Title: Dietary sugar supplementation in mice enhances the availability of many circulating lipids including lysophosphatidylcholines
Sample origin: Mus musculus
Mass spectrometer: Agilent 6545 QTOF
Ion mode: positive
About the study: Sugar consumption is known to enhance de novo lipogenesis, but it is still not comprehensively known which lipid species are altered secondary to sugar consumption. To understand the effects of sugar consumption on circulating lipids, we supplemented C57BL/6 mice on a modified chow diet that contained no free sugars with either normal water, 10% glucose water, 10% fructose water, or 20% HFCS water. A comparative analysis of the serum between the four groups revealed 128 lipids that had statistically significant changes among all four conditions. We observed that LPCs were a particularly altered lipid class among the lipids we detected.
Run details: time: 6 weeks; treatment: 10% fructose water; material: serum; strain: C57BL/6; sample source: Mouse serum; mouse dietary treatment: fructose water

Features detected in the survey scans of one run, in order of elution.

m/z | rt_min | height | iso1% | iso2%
702.5 | 5.28 | 8.0e2 | - | -
644.5 | 5.28 | 5.7e2 | - | -
322.2 | 5.28 | 4.8e2 | - | -
521.3 | 5.28 | 3.5e2 | - | -
594.4 | 5.29 | 1.4e3 | 47 | -
253.3 | 5.29 | 4.6e2 | - | -
257.3 | 5.29 | 3.5e2 | - | -
572.4 | 5.30 | 8.5e2 | 41 | -
659.5 | 5.31 | 6.2e2 | - | -
892.5 | 5.32 | 3.8e2 | - | -
504.3 | 5.34 | 3.9e2 | - | -
544.3 | 5.35 | 2.0e3 | 31 | -
720.3 | 5.35 | 8.6e2 | 46 | -
526.4 | 5.35 | 5.8e2 | - | -
638.8 | 5.36 | 3.7e2 | - | -
184.1 | 5.37 | 1.2e3 | - | -
600.5 | 5.37 | 7.7e2 | - | -
742.3 | 5.37 | 3.6e2 | - | -
658.5 | 5.38 | 1.5e3 | - | -
525.4 | 5.38 | 1.4e3 | - | -
412.4 | 5.38 | 3.7e2 | - | -
293.3 | 5.40 | 1.5e3 | 19 | -
748.8 | 5.42 | 1.0e3 | - | -
556.4 | 5.43 | 1.1e3 | - | -
716.4 | 5.43 | 4.8e2 | - | -
283.3 | 5.45 | 1.3e3 | - | -
792.8 | 5.45 | 6.3e2 | - | -
214.9 | 5.47 | 3.5e2 | - | -
614.5 | 5.48 | 1.9e3 | 36 | 16
689.4 | 5.48 | 1.3e3 | 26 | -
540.4 | 5.48 | 4.8e2 | - | -
557.4 | 5.48 | 3.7e2 | - | -
990.7 | 5.50 | 3.5e2 | - | -
571.5 | 5.52 | 8.2e2 | - | -
390.9 | 5.55 | 3.9e2 | - | -
512.4 | 5.57 | 1.2e3 | 28 | -
279.3 | 5.57 | 5.2e2 | - | -
672.4 | 5.57 | 3.4e2 | - | -
570.5 | 5.58 | 2.5e3 | - | -
644.4 | 5.59 | 1.9e3 | 49 | -
328.4 | 5.59 | 1.2e3 | 30 | -
283.3 | 5.59 | 1.1e3 | - | -
1298.7 | 5.59 | 3.9e2 | - | -
526.4 | 5.60 | 2.5e3 | - | -
620.4 | 5.60 | 4.2e2 | - | -
572.4 | 5.60 | 4.0e2 | - | -
360.4 | 5.60 | 3.4e2 | - | -
299.3 | 5.61 | 5.5e2 | - | -
481.3 | 5.62 | 4.9e2 | - | -
321.2 | 5.63 | 2.5e3 | 20 | -
600.5 | 5.64 | 4.4e2 | - | -
480.3 | 5.64 | 1.9e3 | - | -
468.4 | 5.65 | 1.1e3 | 32 | -
528.4 | 5.65 | 3.4e2 | - | -
484.4 | 5.65 | 3.4e2 | - | -
601.4 | 5.66 | 4.6e2 | - | -
483.4 | 5.70 | 7.3e2 | - | -
556.4 | 5.70 | 4.1e2 | - | -
952.6 | 5.70 | 3.8e2 | - | -
527.4 | 5.71 | 7.7e2 | - | -
480.3 | 5.72 | 4.2e2 | - | -
600.4 | 5.73 | 7.5e2 | - | -
556.4 | 5.74 | 5.5e2 | - | -
1320.7 | 5.75 | 4.5e2 | - | -
482.4 | 5.76 | 2.3e3 | - | -
376.3 | 5.76 | 5.5e2 | - | -
441.4 | 5.76 | 3.4e2 | - | -
314.2 | 5.77 | 1.6e3 | - | -
315.2 | 5.77 | 5.9e2 | - | -
336.3 | 5.78 | 1.5e3 | 27 | -
283.3 | 5.79 | 1.3e3 | - | -
510.4 | 5.79 | 7.3e2 | - | -
286.3 | 5.79 | 6.1e2 | - | -
760.5 | 5.79 | 5.1e2 | - | -
322.2 | 5.79 | 5.1e2 | - | -
281.2 | 5.80 | 1.5e3 | - | -
424.4 | 5.80 | 7.3e2 | - | -
421.4 | 5.80 | 6.2e2 | - | -
293.3 | 5.81 | 1.2e3 | - | -
310.3 | 5.81 | 3.7e2 | - | -
526.4 | 5.82 | 1.9e3 | - | -
748.8 | 5.82 | 9.3e2 | - | -
412.9 | 5.82 | 4.6e2 | - | -
299.3 | 5.82 | 4.4e2 | - | -
908.6 | 5.82 | 3.7e2 | - | -
443.3 | 5.82 | 3.7e2 | - | -
321.2 | 5.83 | 2.2e3 | - | -
512.4 | 5.83 | 8.1e2 | - | -
462.8 | 5.83 | 3.9e2 | - | -
548.4 | 5.84 | 1.3e3 | 38 | -
263.2 | 5.84 | 3.6e2 | - | -
864.5 | 5.84 | 3.4e2 | - | -
439.4 | 5.85 | 6.5e2 | - | -
482.4 | 5.87 | 2.1e3 | - | -
748.8 | 5.87 | 1.1e3 | - | -
314.3 | 5.87 | 5.3e2 | - | -
501.4 | 5.88 | 3.8e2 | - | -
438.4 | 5.89 | 1.7e3 | - | -
528.4 | 5.89 | 3.5e2 | - | -
990.7 | 5.90 | 4.8e2 | - | -
